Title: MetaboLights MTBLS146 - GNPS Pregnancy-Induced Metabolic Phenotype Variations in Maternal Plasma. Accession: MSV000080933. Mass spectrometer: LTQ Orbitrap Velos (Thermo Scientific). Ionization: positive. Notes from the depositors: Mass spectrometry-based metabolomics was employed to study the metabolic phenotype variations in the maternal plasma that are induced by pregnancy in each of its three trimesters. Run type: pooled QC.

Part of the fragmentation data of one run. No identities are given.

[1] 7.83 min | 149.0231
| m/z (Th) | I |
| :--- | :--- |
| 93.094 | 6 |
| 107.107 | 13 |
| 117.013 | 21 |
| 119.047 | 5 |
| 121.034 | 100 |
| 131.078 | 20 |

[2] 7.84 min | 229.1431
| m/z (Th) | I |
| :--- | :--- |
| 111.098 | 7 |
| 129.080 | 29 |
| 147.059 | 37 |
| 193.141 | 10 |
| 211.121 | 100 |

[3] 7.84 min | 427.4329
| m/z (Th) | I |
| :--- | :--- |
| 339.708 | 99 |
| 394.810 | 18 |
| 395.722 | 100 |
| 413.397 | 9 |

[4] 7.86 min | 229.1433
| m/z (Th) | I |
| :--- | :--- |
| 111.109 | 7 |
| 129.114 | 32 |
| 147.091 | 39 |
| 193.125 | 12 |
| 211.156 | 100 |

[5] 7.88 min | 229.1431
| m/z (Th) | I |
| :--- | :--- |
| 83.100 | 5 |
| 88.085 | 4 |
| 111.092 | 7 |
| 129.071 | 37 |
| 147.089 | 41 |
| 193.101 | 13 |
| 211.111 | 100 |

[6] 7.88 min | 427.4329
| m/z (Th) | I |
| :--- | :--- |
| 339.702 | 97 |
| 357.392 | 8 |
| 394.823 | 19 |
| 395.712 | 100 |
| 413.386 | 9 |

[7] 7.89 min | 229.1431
| m/z (Th) | I |
| :--- | :--- |
| 88.111 | 5 |
| 111.084 | 6 |
| 129.053 | 30 |
| 147.041 | 38 |
| 193.102 | 13 |
| 211.108 | 100 |

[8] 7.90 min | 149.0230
| m/z (Th) | I |
| :--- | :--- |
| 93.078 | 4 |
| 107.053 | 14 |
| 116.980 | 20 |
| 119.079 | 6 |
| 120.999 | 100 |
| 131.054 | 21 |

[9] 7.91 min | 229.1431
| m/z (Th) | I |
| :--- | :--- |
| 88.100 | 5 |
| 111.076 | 6 |
| 129.039 | 31 |
| 141.123 | 4 |
| 147.053 | 40 |
| 193.110 | 12 |
| 197.022 | 5 |
| 211.107 | 100 |

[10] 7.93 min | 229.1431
| m/z (Th) | I |
| :--- | :--- |
| 83.095 | 4 |
| 111.069 | 6 |
| 129.075 | 33 |
| 141.103 | 4 |
| 147.076 | 40 |
| 193.089 | 12 |
| 211.152 | 100 |

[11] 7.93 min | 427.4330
| m/z (Th) | I |
| :--- | :--- |
| 339.701 | 96 |
| 395.697 | 100 |
| 413.489 | 9 |

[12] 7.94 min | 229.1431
| m/z (Th) | I |
| :--- | :--- |
| 111.103 | 6 |
| 129.072 | 33 |
| 147.082 | 37 |
| 193.101 | 12 |
| 211.130 | 100 |

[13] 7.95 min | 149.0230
| m/z (Th) | I |
| :--- | :--- |
| 107.080 | 12 |
| 116.978 | 20 |
| 119.003 | 6 |
| 120.983 | 100 |
| 131.024 | 21 |

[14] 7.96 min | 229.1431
| m/z (Th) | I |
| :--- | :--- |
| 111.123 | 6 |
| 129.094 | 33 |
| 141.077 | 4 |
| 147.089 | 40 |
| 193.107 | 12 |
| 197.127 | 4 |
| 211.145 | 100 |

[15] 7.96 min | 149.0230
| m/z (Th) | I |
| :--- | :--- |
| 107.103 | 11 |
| 117.008 | 21 |
| 119.068 | 5 |
| 121.037 | 100 |
| 131.069 | 18 |

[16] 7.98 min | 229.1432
| m/z (Th) | I |
| :--- | :--- |
| 83.112 | 4 |
| 88.100 | 5 |
| 111.097 | 7 |
| 129.073 | 32 |
| 147.080 | 40 |
| 193.100 | 13 |
| 211.145 | 100 |

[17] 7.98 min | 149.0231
| m/z (Th) | I |
| :--- | :--- |
| 107.086 | 12 |
| 117.001 | 19 |
| 119.016 | 6 |
| 121.006 | 100 |
| 131.029 | 19 |

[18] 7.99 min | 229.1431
| m/z (Th) | I |
| :--- | :--- |
| 129.075 | 32 |
| 141.113 | 5 |
| 147.063 | 39 |
| 193.125 | 13 |
| 196.969 | 5 |
| 211.109 | 100 |

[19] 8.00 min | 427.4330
| m/z (Th) | I |
| :--- | :--- |
| 338.859 | 5 |
| 339.766 | 100 |
| 395.396 | 47 |
| 396.001 | 60 |
| 413.490 | 9 |

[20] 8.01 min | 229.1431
| m/z (Th) | I |
| :--- | :--- |
| 111.109 | 6 |
| 129.092 | 30 |
| 141.100 | 5 |
| 147.088 | 39 |
| 193.132 | 11 |
| 197.046 | 4 |
| 211.157 | 100 |

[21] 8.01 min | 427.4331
| m/z (Th) | I |
| :--- | :--- |
| 339.755 | 100 |
| 395.244 | 57 |
| 396.003 | 59 |
| 413.470 | 11 |

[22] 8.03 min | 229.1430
| m/z (Th) | I |
| :--- | :--- |
| 83.115 | 5 |
| 129.037 | 34 |
| 141.131 | 4 |
| 147.055 | 40 |
| 193.121 | 12 |
| 197.086 | 4 |
| 211.095 | 100 |

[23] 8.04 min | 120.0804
| m/z (Th) | I |
| :--- | :--- |
| 86.974 | 5 |
| 88.106 | 7 |
| 89.005 | 31 |
| 89.985 | 14 |
| 93.105 | 100 |
| 102.119 | 21 |
| 103.073 | 68 |
| 104.006 | 27 |
| 105.035 | 51 |

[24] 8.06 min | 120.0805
| m/z (Th) | I |
| :--- | :--- |
| 87.114 | 4 |
| 89.051 | 32 |
| 90.045 | 19 |
| 92.076 | 5 |
| 102.130 | 16 |
| 103.087 | 100 |
| 103.997 | 26 |
| 105.039 | 53 |

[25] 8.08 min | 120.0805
| m/z (Th) | I |
| :--- | :--- |
| 79.094 | 8 |
| 89.046 | 21 |
| 89.943 | 14 |
| 102.121 | 10 |
| 103.011 | 100 |
| 104.059 | 7 |
| 105.083 | 18 |

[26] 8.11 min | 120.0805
| m/z (Th) | I |
| :--- | :--- |
| 90.076 | 5 |
| 91.105 | 10 |
| 93.110 | 100 |
| 103.071 | 52 |
| 104.104 | 5 |
| 105.043 | 7 |

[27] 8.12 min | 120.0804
| m/z (Th) | I |
| :--- | :--- |
| 74.108 | 4 |
| 88.973 | 6 |
| 91.088 | 9 |
| 93.102 | 100 |
| 103.065 | 54 |
| 105.040 | 11 |

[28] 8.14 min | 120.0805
| m/z (Th) | I |
| :--- | :--- |
| 88.954 | 12 |
| 90.065 | 9 |
| 102.031 | 7 |
| 103.073 | 100 |
| 104.041 | 24 |
| 105.044 | 26 |

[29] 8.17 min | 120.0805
| m/z (Th) | I |
| :--- | :--- |
| 89.053 | 5 |
| 91.083 | 14 |
| 93.109 | 100 |
| 103.054 | 62 |
| 104.115 | 11 |

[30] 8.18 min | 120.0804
| m/z (Th) | I |
| :--- | :--- |
| 93.065 | 100 |
| 102.099 | 6 |
| 103.098 | 58 |
| 105.043 | 7 |

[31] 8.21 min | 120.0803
| m/z (Th) | I |
| :--- | :--- |
| 91.128 | 10 |
| 93.077 | 100 |
| 103.109 | 47 |
| 104.089 | 10 |
| 104.956 | 6 |

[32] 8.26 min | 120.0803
| m/z (Th) | I |
| :--- | :--- |
| 91.106 | 6 |
| 93.079 | 100 |
| 105.086 | 10 |

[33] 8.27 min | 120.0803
| m/z (Th) | I |
| :--- | :--- |
| 93.084 | 100 |
| 103.985 | 9 |
| 105.074 | 9 |

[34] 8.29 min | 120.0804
| m/z (Th) | I |
| :--- | :--- |
| 91.072 | 17 |
| 93.068 | 100 |
| 103.100 | 55 |
| 105.074 | 16 |

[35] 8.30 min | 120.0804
| m/z (Th) | I |
| :--- | :--- |
| 79.094 | 7 |
| 88.968 | 8 |
| 90.068 | 6 |
| 91.114 | 8 |
| 93.116 | 100 |
| 104.100 | 17 |
| 105.063 | 10 |

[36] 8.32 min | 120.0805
| m/z (Th) | I |
| :--- | :--- |
| 89.060 | 9 |
| 89.963 | 7 |
| 93.041 | 100 |
| 104.098 | 20 |
| 104.991 | 21 |
| 117.031 | 5 |

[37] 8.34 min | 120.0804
| m/z (Th) | I |
| :--- | :--- |
| 89.082 | 11 |
| 90.079 | 17 |
| 93.076 | 100 |
| 103.137 | 28 |
| 104.014 | 18 |
| 104.973 | 28 |

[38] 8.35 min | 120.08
| m/z (Th) | I |
| :--- | :--- |
| 88.998 | 12 |
| 90.014 | 12 |
| 91.014 | 15 |
| 93.049 | 100 |
| 103.099 | 21 |
| 104.028 | 11 |
| 104.999 | 29 |

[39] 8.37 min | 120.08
| m/z (Th) | I |
| :--- | :--- |
| 89.087 | 22 |
| 89.971 | 21 |
| 93.064 | 100 |
| 102.105 | 24 |
| 103.140 | 27 |
| 103.968 | 25 |
| 105.000 | 44 |

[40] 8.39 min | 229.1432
| m/z (Th) | I |
| :--- | :--- |
| 88.108 | 4 |
| 111.069 | 5 |
| 129.084 | 32 |
| 147.057 | 41 |
| 193.124 | 13 |
| 197.042 | 5 |
| 211.126 | 100 |

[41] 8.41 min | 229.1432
| m/z (Th) | I |
| :--- | :--- |
| 83.081 | 5 |
| 129.075 | 33 |
| 147.083 | 37 |
| 193.075 | 13 |
| 197.045 | 4 |
| 211.104 | 100 |

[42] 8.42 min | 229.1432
| m/z (Th) | I |
| :--- | :--- |
| 83.113 | 4 |
| 111.125 | 6 |
| 129.090 | 32 |
| 141.165 | 4 |
| 147.087 | 38 |
| 193.134 | 12 |
| 197.042 | 5 |
| 211.107 | 100 |

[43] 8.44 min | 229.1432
| m/z (Th) | I |
| :--- | :--- |
| 83.098 | 4 |
| 88.096 | 4 |
| 111.067 | 7 |
| 129.054 | 34 |
| 141.059 | 4 |
| 147.039 | 41 |
| 193.094 | 13 |
| 196.970 | 5 |
| 211.109 | 100 |

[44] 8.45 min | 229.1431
| m/z (Th) | I |
| :--- | :--- |
| 88.113 | 5 |
| 111.119 | 6 |
| 129.064 | 31 |
| 147.049 | 38 |
| 193.144 | 13 |
| 197.047 | 4 |
| 211.157 | 100 |

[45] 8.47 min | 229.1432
| m/z (Th) | I |
| :--- | :--- |
| 88.103 | 5 |
| 111.091 | 6 |
| 129.114 | 34 |
| 141.182 | 4 |
| 147.089 | 37 |
| 193.152 | 12 |
| 197.094 | 6 |
| 211.143 | 100 |

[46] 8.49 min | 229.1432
| m/z (Th) | I |
| :--- | :--- |
| 83.113 | 5 |
| 111.120 | 6 |
| 129.103 | 31 |
| 141.104 | 4 |
| 147.068 | 37 |
| 193.117 | 13 |
| 197.090 | 5 |
| 211.130 | 100 |

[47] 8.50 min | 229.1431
| m/z (Th) | I |
| :--- | :--- |
| 88.100 | 4 |
| 111.093 | 6 |
| 129.071 | 31 |
| 147.070 | 38 |
| 193.148 | 13 |
| 197.101 | 5 |
| 211.106 | 100 |

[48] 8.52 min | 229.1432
| m/z (Th) | I |
| :--- | :--- |
| 111.122 | 6 |
| 129.083 | 34 |
| 141.149 | 5 |
| 147.089 | 39 |
| 193.124 | 13 |
| 197.044 | 6 |
| 211.141 | 100 |

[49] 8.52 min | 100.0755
| m/z (Th) | I |
| :--- | :--- |
| 56.073 | 100 |
| 69.026 | 6 |
| 71.094 | 77 |
| 72.103 | 51 |
| 81.081 | 29 |
| 82.087 | 56 |

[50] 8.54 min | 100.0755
| m/z (Th) | I |
| :--- | :--- |
| 56.028 | 100 |
| 71.054 | 72 |
| 72.079 | 54 |
| 82.097 | 47 |
| 83.045 | 13 |

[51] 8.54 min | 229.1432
| m/z (Th) | I |
| :--- | :--- |
| 83.105 | 4 |
| 88.115 | 5 |
| 111.101 | 6 |
| 129.083 | 32 |
| 141.106 | 4 |
| 147.087 | 40 |
| 193.122 | 13 |
| 197.101 | 5 |
| 211.121 | 100 |

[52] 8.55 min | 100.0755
| m/z (Th) | I |
| :--- | :--- |
| 56.075 | 100 |
| 58.086 | 13 |
| 75.026 | 4 |
| 81.075 | 32 |
| 82.051 | 65 |
| 83.075 | 26 |

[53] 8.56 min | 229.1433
| m/z (Th) | I |
| :--- | :--- |
| 83.096 | 4 |
| 111.119 | 6 |
| 129.030 | 31 |
| 141.083 | 4 |
| 147.060 | 42 |
| 193.103 | 12 |
| 197.123 | 5 |
| 211.117 | 100 |

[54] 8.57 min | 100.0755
| m/z (Th) | I |
| :--- | :--- |
| 56.050 | 100 |
| 71.095 | 41 |
| 81.057 | 23 |

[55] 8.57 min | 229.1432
| m/z (Th) | I |
| :--- | :--- |
| 111.064 | 5 |
| 129.064 | 34 |
| 141.089 | 4 |
| 147.058 | 41 |
| 193.112 | 12 |
| 197.021 | 5 |
| 211.098 | 100 |

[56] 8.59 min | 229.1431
| m/z (Th) | I |
| :--- | :--- |
| 111.077 | 6 |
| 129.078 | 32 |
| 141.065 | 4 |
| 147.073 | 38 |
| 193.098 | 12 |
| 197.077 | 7 |
| 211.121 | 100 |

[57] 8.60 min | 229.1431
| m/z (Th) | I |
| :--- | :--- |
| 88.085 | 5 |
| 111.049 | 6 |
| 129.050 | 33 |
| 147.049 | 41 |
| 193.155 | 12 |
| 197.068 | 5 |
| 211.132 | 100 |

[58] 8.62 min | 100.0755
| m/z (Th) | I |
| :--- | :--- |
| 56.056 | 100 |
| 71.076 | 33 |
| 81.115 | 25 |
| 82.090 | 46 |

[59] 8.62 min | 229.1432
| m/z (Th) | I |
| :--- | :--- |
| 83.110 | 4 |
| 88.113 | 5 |
| 111.087 | 6 |
| 129.058 | 34 |
| 141.110 | 4 |
| 147.054 | 42 |
| 193.089 | 13 |
| 197.065 | 5 |
| 211.132 | 100 |

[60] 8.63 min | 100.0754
| m/z (Th) | I |
| :--- | :--- |
| 56.046 | 100 |
| 81.059 | 34 |
| 82.060 | 53 |
